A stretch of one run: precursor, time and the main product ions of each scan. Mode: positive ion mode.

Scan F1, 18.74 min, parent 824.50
| m/z | rel. int. |
|---|---|
| 399.248 | 346 |
| 421.234 | 847 |
| 422.233 | 232 |
| 437.205 | 999 |
| 438.207 | 272 |
| 439.201 | 181 |
| 805.428 | 152 |
| 807.448 | 312 |
| 808.485 | 90 |
| 809.482 | 79 |
| 811.434 | 105 |
| 818.639 | 86 |
| 819.469 | 211 |
| 821.483 | 100 |

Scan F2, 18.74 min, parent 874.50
| m/z | rel. int. |
|---|---|
| 421.236 | 331 |
| 437.210 | 383 |
| 662.445 | 276 |
| 676.411 | 301 |
| 736.377 | 315 |
| 851.485 | 979 |
| 852.475 | 847 |
| 854.471 | 404 |
| 861.456 | 563 |
| 861.600 | 339 |
| 862.483 | 340 |
| 862.604 | 999 |
| 864.622 | 434 |
| 868.529 | 314 |

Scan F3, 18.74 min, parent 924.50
| m/z | rel. int. |
|---|---|
| 437.197 | 326 |
| 605.550 | 396 |
| 690.383 | 317 |
| 754.308 | 346 |
| 830.274 | 363 |
| 868.269 | 390 |
| 902.492 | 309 |
| 904.456 | 310 |
| 905.525 | 517 |
| 912.271 | 311 |
| 912.494 | 363 |
| 914.490 | 415 |
| 918.604 | 612 |
| 922.029 | 999 |

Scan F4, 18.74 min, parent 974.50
| m/z | rel. int. |
|---|---|
| 676.398 | 409 |
| 690.385 | 778 |
| 900.218 | 574 |
| 902.183 | 760 |
| 954.441 | 536 |
| 957.489 | 430 |
| 958.138 | 431 |
| 960.156 | 943 |
| 962.632 | 999 |
| 963.709 | 645 |
| 967.687 | 431 |
| 970.506 | 539 |
| 972.444 | 486 |
| 972.647 | 486 |

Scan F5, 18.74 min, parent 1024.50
| m/z | rel. int. |
|---|---|
| 112.897 | 716 |
| 616.164 | 703 |
| 978.156 | 741 |
| 1002.384 | 850 |
| 1006.573 | 991 |
| 1006.699 | 947 |
| 1008.529 | 898 |
| 1010.587 | 659 |
| 1011.623 | 759 |
| 1013.481 | 755 |
| 1014.421 | 999 |
| 1014.578 | 849 |
| 1017.319 | 661 |
| 1018.860 | 757 |

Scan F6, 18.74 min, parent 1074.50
| m/z | rel. int. |
|---|---|
| 437.210 | 429 |
| 741.556 | 486 |
| 926.263 | 698 |
| 1056.614 | 499 |
| 1057.743 | 414 |
| 1058.606 | 999 |
| 1059.425 | 415 |
| 1059.461 | 415 |
| 1062.713 | 460 |
| 1065.399 | 749 |
| 1066.617 | 416 |
| 1067.779 | 749 |
| 1068.527 | 333 |
| 1071.789 | 500 |

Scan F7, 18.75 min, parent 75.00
| m/z | rel. int. |
|---|---|
| 53.002 | 158 |
| 58.066 | 102 |
| 59.049 | 999 |
| 60.046 | 80 |
| 61.035 | 117 |
| 69.043 | 137 |
| 70.066 | 50 |
| 72.081 | 57 |

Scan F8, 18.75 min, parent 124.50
| m/z | rel. int. |
|---|---|
| 57.071 | 96 |
| 58.065 | 699 |
| 59.049 | 269 |
| 59.073 | 228 |
| 65.038 | 213 |
| 72.079 | 98 |
| 73.065 | 163 |
| 77.039 | 139 |
| 91.052 | 110 |
| 118.084 | 999 |
| 119.090 | 146 |
| 120.082 | 94 |
| 121.027 | 142 |
| 122.094 | 142 |

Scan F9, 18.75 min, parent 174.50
| m/z | rel. int. |
|---|---|
| 73.064 | 170 |
| 77.038 | 325 |
| 93.063 | 170 |
| 105.033 | 402 |
| 107.050 | 195 |
| 133.065 | 295 |
| 135.043 | 353 |
| 135.101 | 192 |
| 149.023 | 497 |
| 158.096 | 224 |
| 158.154 | 999 |
| 161.096 | 195 |
| 162.111 | 287 |
| 163.073 | 245 |

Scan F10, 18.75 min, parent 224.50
| m/z | rel. int. |
|---|---|
| 73.066 | 220 |
| 117.070 | 186 |
| 145.102 | 208 |
| 149.024 | 999 |
| 159.065 | 498 |
| 161.098 | 369 |
| 165.056 | 346 |
| 177.054 | 277 |
| 203.109 | 189 |
| 205.158 | 929 |
| 217.110 | 243 |
| 220.186 | 459 |
| 221.169 | 208 |
| 222.112 | 300 |

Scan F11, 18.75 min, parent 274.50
| m/z | rel. int. |
|---|---|
| 57.070 | 51 |
| 121.029 | 64 |
| 149.023 | 999 |
| 150.028 | 110 |
| 161.096 | 47 |
| 205.088 | 49 |
| 256.302 | 83 |

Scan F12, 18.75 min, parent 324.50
| m/z | rel. int. |
|---|---|
| 91.052 | 56 |
| 105.032 | 182 |
| 112.895 | 77 |
| 133.093 | 60 |
| 147.080 | 205 |
| 163.076 | 999 |
| 164.081 | 105 |
| 297.131 | 60 |
| 301.223 | 71 |
| 304.300 | 239 |
| 305.304 | 69 |
| 312.342 | 75 |
| 313.237 | 89 |
| 317.210 | 86 |

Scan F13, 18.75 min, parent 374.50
| m/z | rel. int. |
|---|---|
| 57.069 | 69 |
| 101.095 | 97 |
| 105.032 | 122 |
| 149.021 | 97 |
| 163.074 | 999 |
| 164.077 | 156 |
| 199.072 | 588 |
| 257.071 | 88 |
| 299.161 | 723 |
| 300.163 | 153 |
| 329.246 | 72 |
| 343.156 | 101 |
| 355.282 | 72 |
| 365.135 | 215 |

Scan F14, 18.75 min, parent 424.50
| m/z | rel. int. |
|---|---|
| 199.073 | 291 |
| 299.163 | 398 |
| 300.166 | 302 |
| 399.251 | 999 |
| 400.256 | 546 |
| 400.340 | 560 |
| 401.258 | 312 |
| 401.345 | 334 |
| 402.346 | 121 |
| 403.225 | 135 |
| 409.286 | 118 |
| 411.256 | 132 |
| 421.235 | 664 |
| 422.240 | 158 |

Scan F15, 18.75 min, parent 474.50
| m/z | rel. int. |
|---|---|
| 59.061 | 308 |
| 184.073 | 359 |
| 195.066 | 311 |
| 223.061 | 353 |
| 241.072 | 979 |
| 297.134 | 989 |
| 341.019 | 573 |
| 371.210 | 879 |
| 429.090 | 450 |
| 443.290 | 374 |
| 445.120 | 445 |
| 457.297 | 362 |
| 465.260 | 407 |
| 467.261 | 999 |

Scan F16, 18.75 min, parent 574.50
| m/z | rel. int. |
|---|---|
| 341.302 | 784 |
| 550.628 | 999 |
| 551.631 | 523 |
| 553.320 | 648 |
| 555.333 | 448 |
| 559.292 | 328 |
| 560.312 | 309 |
| 561.305 | 334 |
| 563.332 | 535 |
| 564.356 | 387 |
| 565.314 | 638 |
| 566.397 | 439 |
| 569.321 | 781 |
| 570.429 | 357 |

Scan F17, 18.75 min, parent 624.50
| m/z | rel. int. |
|---|---|
| 341.304 | 437 |
| 355.071 | 644 |
| 356.071 | 242 |
| 583.325 | 265 |
| 609.431 | 181 |
| 610.184 | 999 |
| 611.183 | 602 |
| 612.185 | 341 |
| 613.180 | 312 |
| 616.176 | 768 |
| 617.181 | 404 |
| 619.387 | 406 |
| 620.422 | 523 |
| 621.426 | 242 |

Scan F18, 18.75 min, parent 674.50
| m/z | rel. int. |
|---|---|
| 184.075 | 730 |
| 341.020 | 543 |
| 355.073 | 352 |
| 429.089 | 611 |
| 615.489 | 529 |
| 616.184 | 999 |
| 617.183 | 645 |
| 652.419 | 402 |
| 655.382 | 317 |
| 661.288 | 627 |
| 661.442 | 362 |
| 664.459 | 932 |
| 665.414 | 729 |
| 666.407 | 350 |

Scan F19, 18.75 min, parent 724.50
| m/z | rel. int. |
|---|---|
| 184.073 | 864 |
| 365.139 | 123 |
| 381.108 | 178 |
| 437.210 | 88 |
| 701.562 | 147 |
| 702.459 | 74 |
| 703.577 | 999 |
| 704.573 | 552 |
| 705.579 | 207 |
| 706.545 | 85 |
| 708.499 | 102 |
| 709.462 | 95 |
| 713.416 | 74 |
| 717.375 | 120 |

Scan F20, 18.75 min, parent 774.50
| m/z | rel. int. |
|---|---|
| 184.075 | 191 |
| 399.250 | 189 |
| 421.229 | 504 |
| 437.208 | 999 |
| 751.585 | 167 |
| 752.526 | 258 |
| 757.548 | 190 |
| 758.210 | 323 |
| 759.221 | 271 |
| 761.223 | 196 |
| 763.396 | 197 |
| 764.553 | 190 |
| 766.494 | 184 |
| 768.553 | 203 |

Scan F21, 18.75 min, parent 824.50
| m/z | rel. int. |
|---|---|
| 299.160 | 76 |
| 399.250 | 560 |
| 400.257 | 84 |
| 421.233 | 602 |
| 422.236 | 135 |
| 437.204 | 999 |
| 438.208 | 250 |
| 439.215 | 135 |
| 800.567 | 66 |
| 803.596 | 69 |
| 807.447 | 224 |
| 808.447 | 95 |
| 819.473 | 107 |
| 820.462 | 78 |

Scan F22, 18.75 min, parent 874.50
| m/z | rel. int. |
|---|---|
| 437.207 | 238 |
| 483.237 | 256 |
| 602.475 | 188 |
| 608.552 | 189 |
| 646.447 | 227 |
| 851.467 | 999 |
| 852.484 | 376 |
| 852.763 | 253 |
| 853.463 | 202 |
| 857.543 | 231 |
| 861.510 | 210 |
| 862.621 | 502 |
| 864.597 | 276 |
| 865.529 | 211 |

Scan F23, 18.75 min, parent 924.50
| m/z | rel. int. |
|---|---|
| 627.542 | 762 |
| 694.372 | 732 |
| 806.319 | 714 |
| 852.315 | 999 |
| 901.545 | 755 |
| 905.525 | 681 |
| 908.248 | 645 |
| 910.804 | 759 |
| 911.421 | 835 |
| 913.585 | 764 |
| 918.606 | 884 |
| 920.595 | 960 |
| 921.564 | 923 |
| 922.027 | 848 |

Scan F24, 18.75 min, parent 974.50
| m/z | rel. int. |
|---|---|
| 678.398 | 648 |
| 692.370 | 999 |
| 884.237 | 441 |
| 900.238 | 661 |
| 902.196 | 639 |
| 906.207 | 668 |
| 918.169 | 501 |
| 959.096 | 512 |
| 960.131 | 740 |
| 961.431 | 488 |
| 962.150 | 833 |
| 962.599 | 488 |
| 963.586 | 741 |
| 966.648 | 628 |

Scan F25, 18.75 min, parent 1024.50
| m/z | rel. int. |
|---|---|
| 546.351 | 516 |
| 616.172 | 640 |
| 946.175 | 513 |
| 1002.641 | 524 |
| 1003.135 | 408 |
| 1003.520 | 582 |
| 1009.474 | 467 |
| 1010.165 | 734 |
| 1010.666 | 619 |
| 1014.428 | 999 |
| 1015.418 | 471 |
| 1016.666 | 703 |
| 1019.568 | 587 |
| 1022.609 | 529 |

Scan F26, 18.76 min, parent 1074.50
| m/z | rel. int. |
|---|---|
| 819.255 | 542 |
| 944.216 | 436 |
| 1053.544 | 465 |
| 1054.855 | 999 |
| 1057.311 | 692 |
| 1058.468 | 693 |
| 1059.590 | 539 |
| 1064.604 | 463 |
| 1065.662 | 463 |
| 1066.599 | 541 |
| 1066.708 | 386 |
| 1067.594 | 619 |
| 1070.500 | 738 |
| 1072.634 | 465 |

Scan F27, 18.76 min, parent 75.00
| m/z | rel. int. |
|---|---|
| 53.001 | 166 |
| 53.038 | 81 |
| 59.049 | 999 |
| 60.048 | 128 |
| 61.029 | 122 |
| 65.038 | 43 |
| 69.044 | 245 |
| 70.064 | 71 |
| 72.078 | 57 |

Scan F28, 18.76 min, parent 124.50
| m/z | rel. int. |
|---|---|
| 58.066 | 720 |
| 59.049 | 366 |
| 59.073 | 175 |
| 65.039 | 186 |
| 72.082 | 320 |
| 73.067 | 250 |
| 77.039 | 202 |
| 91.053 | 114 |
| 93.058 | 122 |
| 107.074 | 95 |
| 108.080 | 108 |
| 118.086 | 999 |
| 121.030 | 119 |
| 122.097 | 110 |

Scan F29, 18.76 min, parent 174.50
| m/z | rel. int. |
|---|---|
| 73.066 | 222 |
| 102.091 | 204 |
| 105.034 | 650 |
| 131.086 | 188 |
| 133.066 | 175 |
| 135.044 | 338 |
| 149.026 | 525 |
| 157.082 | 164 |
| 158.155 | 999 |
| 159.160 | 165 |
| 161.098 | 252 |
| 162.114 | 186 |
| 163.042 | 178 |
| 163.076 | 250 |

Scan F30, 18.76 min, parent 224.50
| m/z | rel. int. |
|---|---|
| 91.054 | 187 |
| 121.029 | 246 |
| 145.099 | 222 |
| 149.023 | 999 |
| 159.068 | 362 |
| 161.097 | 566 |
| 165.056 | 370 |
| 177.057 | 226 |
| 177.127 | 188 |
| 205.160 | 888 |
| 207.169 | 275 |
| 217.107 | 308 |
| 219.179 | 262 |
| 220.185 | 395 |

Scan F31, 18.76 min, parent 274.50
| m/z | rel. int. |
|---|---|
| 57.069 | 45 |
| 121.029 | 44 |
| 149.023 | 999 |
| 150.026 | 119 |
| 161.095 | 48 |
| 205.085 | 81 |
| 256.300 | 101 |

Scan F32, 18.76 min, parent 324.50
| m/z | rel. int. |
|---|---|
| 91.052 | 64 |
| 105.032 | 258 |
| 112.895 | 81 |
| 114.892 | 67 |
| 147.081 | 162 |
| 163.075 | 999 |
| 164.078 | 123 |
| 212.236 | 67 |
| 304.300 | 225 |
| 305.303 | 66 |
| 307.224 | 68 |
| 309.221 | 79 |
| 313.243 | 67 |
| 317.211 | 117 |

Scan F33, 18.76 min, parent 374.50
| m/z | rel. int. |
|---|---|
| 57.069 | 88 |
| 101.095 | 79 |
| 105.032 | 153 |
| 149.022 | 100 |
| 163.074 | 999 |
| 164.077 | 157 |
| 199.073 | 548 |
| 257.073 | 109 |
| 299.161 | 712 |
| 300.162 | 120 |
| 329.246 | 92 |
| 343.151 | 68 |
| 347.255 | 83 |
| 365.137 | 179 |

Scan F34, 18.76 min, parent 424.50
| m/z | rel. int. |
|---|---|
| 199.070 | 309 |
| 241.067 | 154 |
| 297.130 | 173 |
| 299.160 | 354 |
| 300.166 | 275 |
| 399.248 | 696 |
| 400.253 | 751 |
| 400.339 | 694 |
| 401.256 | 365 |
| 401.340 | 377 |
| 403.227 | 257 |
| 411.247 | 306 |
| 421.232 | 999 |
| 422.237 | 215 |

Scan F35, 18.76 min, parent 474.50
| m/z | rel. int. |
|---|---|
| 59.060 | 318 |
| 223.062 | 286 |
| 241.070 | 733 |
| 297.132 | 708 |
| 341.019 | 305 |
| 371.205 | 999 |
| 372.209 | 280 |
| 445.117 | 541 |
| 445.278 | 501 |
| 447.339 | 281 |
| 457.304 | 632 |
| 461.318 | 350 |
| 465.255 | 424 |
| 467.258 | 868 |

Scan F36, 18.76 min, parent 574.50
| m/z | rel. int. |
|---|---|
| 341.302 | 999 |
| 533.378 | 455 |
| 550.620 | 838 |
| 551.626 | 629 |
| 552.400 | 474 |
| 553.310 | 475 |
| 554.359 | 429 |
| 557.286 | 551 |
| 559.390 | 533 |
| 561.327 | 479 |
| 563.326 | 521 |
| 565.318 | 647 |
| 569.318 | 852 |
| 570.338 | 447 |

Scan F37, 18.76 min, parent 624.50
| m/z | rel. int. |
|---|---|
| 221.086 | 244 |
| 341.308 | 630 |
| 355.070 | 728 |
| 356.073 | 242 |
| 583.324 | 379 |
| 610.184 | 999 |
| 611.180 | 642 |
| 612.187 | 648 |
| 613.178 | 219 |
| 616.180 | 835 |
| 617.187 | 279 |
| 619.388 | 605 |
| 620.417 | 477 |
| 621.416 | 298 |

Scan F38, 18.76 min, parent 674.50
| m/z | rel. int. |
|---|---|
| 184.075 | 971 |
| 429.088 | 843 |
| 432.085 | 369 |
| 600.471 | 410 |
| 616.176 | 999 |
| 617.185 | 610 |
| 651.407 | 876 |
| 652.441 | 413 |
| 654.447 | 429 |
| 656.341 | 374 |
| 659.392 | 481 |
| 661.278 | 390 |
| 664.453 | 835 |
| 665.455 | 593 |

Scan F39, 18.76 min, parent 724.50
| m/z | rel. int. |
|---|---|
| 184.074 | 737 |
| 365.138 | 87 |
| 381.114 | 137 |
| 701.382 | 90 |
| 701.568 | 119 |
| 703.577 | 999 |
| 704.574 | 418 |
| 705.573 | 170 |
| 707.399 | 79 |
| 708.422 | 73 |
| 708.492 | 142 |
| 709.415 | 126 |
| 715.381 | 75 |
| 722.414 | 97 |

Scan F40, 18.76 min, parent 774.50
| m/z | rel. int. |
|---|---|
| 421.226 | 572 |
| 422.239 | 206 |
| 437.205 | 999 |
| 735.469 | 167 |
| 755.581 | 169 |
| 758.228 | 390 |
| 758.550 | 225 |
| 759.225 | 290 |
| 760.225 | 267 |
| 761.204 | 195 |
| 763.420 | 301 |
| 767.553 | 222 |
| 769.504 | 420 |
| 771.513 | 211 |

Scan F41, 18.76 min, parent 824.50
| m/z | rel. int. |
|---|---|
| 399.250 | 450 |
| 400.252 | 124 |
| 421.232 | 594 |
| 422.239 | 116 |
| 437.203 | 999 |
| 438.209 | 232 |
| 439.208 | 119 |
| 806.554 | 109 |
| 807.443 | 340 |
| 808.444 | 157 |
| 812.508 | 132 |
| 813.510 | 117 |
| 818.656 | 124 |
| 819.474 | 136 |

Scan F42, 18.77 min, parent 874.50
| m/z | rel. int. |
|---|---|
| 437.203 | 341 |
| 577.515 | 283 |
| 660.430 | 535 |
| 851.481 | 999 |
| 852.482 | 512 |
| 853.478 | 511 |
| 855.623 | 308 |
| 858.508 | 402 |
| 860.469 | 309 |
| 861.514 | 357 |
| 862.617 | 550 |
| 863.611 | 405 |
| 867.502 | 452 |
| 868.541 | 358 |

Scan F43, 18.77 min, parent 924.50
| m/z | rel. int. |
|---|---|
| 692.374 | 619 |
| 694.380 | 453 |
| 696.360 | 536 |
| 754.340 | 670 |
| 768.305 | 522 |
| 818.294 | 539 |
| 868.257 | 486 |
| 870.290 | 461 |
| 906.276 | 801 |
| 906.546 | 544 |
| 918.592 | 955 |
| 919.627 | 523 |
| 920.535 | 999 |
| 922.005 | 573 |

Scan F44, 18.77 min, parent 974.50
| m/z | rel. int. |
|---|---|
| 902.214 | 386 |
| 904.177 | 345 |
| 914.174 | 368 |
| 951.434 | 663 |
| 953.217 | 414 |
| 954.489 | 621 |
| 955.622 | 373 |
| 957.388 | 580 |
| 958.163 | 999 |
| 960.162 | 733 |
| 962.652 | 440 |
| 963.594 | 541 |
| 964.290 | 374 |
| 966.323 | 458 |

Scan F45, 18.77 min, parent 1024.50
| m/z | rel. int. |
|---|---|
| 547.323 | 338 |
| 616.203 | 571 |
| 974.121 | 677 |
| 1001.610 | 686 |
| 1002.482 | 839 |
| 1003.358 | 999 |
| 1006.509 | 347 |
| 1006.648 | 462 |
| 1008.811 | 536 |
| 1012.475 | 460 |
| 1013.732 | 307 |
| 1015.414 | 580 |
| 1019.568 | 308 |
| 1020.452 | 308 |

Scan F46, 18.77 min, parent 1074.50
| m/z | rel. int. |
|---|---|
| 725.560 | 644 |
| 958.140 | 528 |
| 1034.703 | 549 |
| 1053.613 | 554 |
| 1056.717 | 999 |
| 1057.539 | 892 |
| 1058.082 | 778 |
| 1062.617 | 557 |
| 1063.515 | 668 |
| 1064.689 | 557 |
| 1066.742 | 958 |
| 1068.577 | 670 |
| 1068.744 | 670 |
| 1071.612 | 559 |

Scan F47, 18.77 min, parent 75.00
| m/z | rel. int. |
|---|---|
| 53.003 | 165 |
| 59.050 | 999 |
| 60.051 | 73 |
| 60.082 | 66 |
| 61.031 | 101 |
| 69.045 | 188 |
| 70.067 | 68 |
| 72.081 | 103 |

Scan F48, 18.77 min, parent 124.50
| m/z | rel. int. |
|---|---|
| 58.066 | 524 |
| 59.049 | 353 |
| 59.073 | 165 |
| 65.039 | 232 |
| 72.082 | 123 |
| 73.065 | 219 |
| 77.040 | 164 |
| 91.055 | 121 |
| 114.095 | 183 |
| 115.056 | 135 |
| 118.087 | 999 |
| 119.089 | 152 |
| 121.031 | 155 |
| 122.097 | 144 |

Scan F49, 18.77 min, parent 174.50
| m/z | rel. int. |
|---|---|
| 77.039 | 331 |
| 105.033 | 493 |
| 107.051 | 177 |
| 112.899 | 171 |
| 131.101 | 172 |
| 135.044 | 328 |
| 149.024 | 431 |
| 150.031 | 166 |
| 158.099 | 191 |
| 158.155 | 999 |
| 161.098 | 204 |
| 162.116 | 269 |
| 163.074 | 193 |
| 170.099 | 256 |

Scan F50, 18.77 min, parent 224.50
| m/z | rel. int. |
|---|---|
| 73.063 | 208 |
| 91.052 | 170 |
| 93.069 | 198 |
| 119.083 | 184 |
| 149.022 | 950 |
| 159.061 | 193 |
| 161.095 | 439 |
| 165.052 | 208 |
| 177.132 | 270 |
| 205.158 | 999 |
| 206.161 | 261 |
| 219.171 | 202 |
| 220.182 | 342 |
| 222.117 | 186 |

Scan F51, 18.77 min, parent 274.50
| m/z | rel. int. |
|---|---|
| 149.022 | 999 |
| 150.025 | 113 |
| 161.095 | 50 |
| 201.046 | 50 |
| 205.085 | 53 |
| 235.169 | 56 |
| 256.299 | 122 |
| 270.316 | 58 |

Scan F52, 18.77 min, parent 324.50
| m/z | rel. int. |
|---|---|
| 91.056 | 73 |
| 105.035 | 269 |
| 112.896 | 118 |
| 131.080 | 58 |
| 147.081 | 230 |
| 163.076 | 999 |
| 164.078 | 132 |
| 279.235 | 52 |
| 295.229 | 65 |
| 304.299 | 229 |
| 305.305 | 94 |
| 313.231 | 52 |
| 317.210 | 57 |
| 321.138 | 53 |

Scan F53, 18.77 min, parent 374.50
| m/z | rel. int. |
|---|---|
| 57.069 | 97 |
| 101.096 | 127 |
| 105.032 | 152 |
| 149.022 | 97 |
| 163.076 | 999 |
| 164.079 | 190 |
| 199.074 | 606 |
| 257.072 | 99 |
| 299.164 | 678 |
| 300.165 | 98 |
| 329.250 | 71 |
| 341.263 | 58 |
| 347.259 | 60 |
| 365.135 | 196 |

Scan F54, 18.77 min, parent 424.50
| m/z | rel. int. |
|---|---|
| 199.074 | 363 |
| 241.072 | 162 |
| 299.164 | 473 |
| 300.168 | 263 |
| 399.251 | 999 |
| 400.258 | 802 |
| 400.341 | 755 |
| 401.259 | 319 |
| 401.346 | 484 |
| 403.226 | 207 |
| 403.328 | 164 |
| 410.301 | 160 |
| 421.234 | 967 |
| 422.236 | 189 |

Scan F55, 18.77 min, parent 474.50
| m/z | rel. int. |
|---|---|
| 169.048 | 306 |
| 184.072 | 323 |
| 195.063 | 414 |
| 223.058 | 400 |
| 241.069 | 999 |
| 297.132 | 669 |
| 341.012 | 523 |
| 369.192 | 243 |
| 371.205 | 688 |
| 372.209 | 255 |
| 445.116 | 405 |
| 457.299 | 356 |
| 465.262 | 270 |
| 467.259 | 791 |

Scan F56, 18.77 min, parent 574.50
| m/z | rel. int. |
|---|---|
| 157.121 | 326 |
| 341.302 | 999 |
| 550.626 | 977 |
| 551.630 | 417 |
| 553.307 | 537 |
| 561.312 | 729 |
| 562.326 | 360 |
| 563.323 | 772 |
| 564.345 | 429 |
| 565.322 | 844 |
| 569.312 | 703 |
| 569.430 | 438 |
| 571.357 | 500 |
| 572.374 | 317 |

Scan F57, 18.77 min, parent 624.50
| m/z | rel. int. |
|---|---|
| 341.305 | 578 |
| 355.069 | 662 |
| 356.074 | 226 |
| 357.067 | 233 |
| 583.330 | 239 |
| 605.347 | 207 |
| 610.189 | 714 |
| 611.187 | 601 |
| 612.183 | 359 |
| 613.184 | 222 |
| 616.176 | 999 |
| 617.176 | 460 |
| 619.379 | 649 |
| 620.396 | 380 |

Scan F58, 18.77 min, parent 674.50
| m/z | rel. int. |
|---|---|
| 184.073 | 681 |
| 429.089 | 561 |
| 616.177 | 999 |
| 617.190 | 589 |
| 651.413 | 377 |
| 652.438 | 595 |
| 654.129 | 389 |
| 659.363 | 324 |
| 660.413 | 348 |
| 661.270 | 304 |
| 661.446 | 303 |
| 663.438 | 511 |
| 664.463 | 960 |
| 665.450 | 503 |

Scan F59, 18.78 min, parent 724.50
| m/z | rel. int. |
|---|---|
| 184.073 | 817 |
| 365.144 | 84 |
| 381.110 | 95 |
| 701.560 | 97 |
| 702.424 | 77 |
| 703.574 | 999 |
| 704.574 | 561 |
| 705.323 | 69 |
| 705.578 | 212 |
| 706.483 | 69 |
| 708.479 | 169 |
| 709.481 | 85 |
| 716.378 | 78 |
| 717.581 | 94 |

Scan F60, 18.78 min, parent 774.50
| m/z | rel. int. |
|---|---|
| 184.073 | 423 |
| 421.235 | 745 |
| 437.211 | 999 |
| 752.505 | 857 |
| 753.434 | 396 |
| 753.503 | 376 |
| 758.222 | 775 |
| 758.562 | 518 |
| 759.218 | 870 |
| 760.223 | 451 |
| 763.421 | 571 |
| 767.544 | 401 |
| 768.551 | 378 |
| 769.512 | 422 |

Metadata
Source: Homo sapiens
Instrument: TripleTOF 5600+
Material: serum
Clinical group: NASH with hepatocellular carcinoma
Method: SWATH positive mode
Data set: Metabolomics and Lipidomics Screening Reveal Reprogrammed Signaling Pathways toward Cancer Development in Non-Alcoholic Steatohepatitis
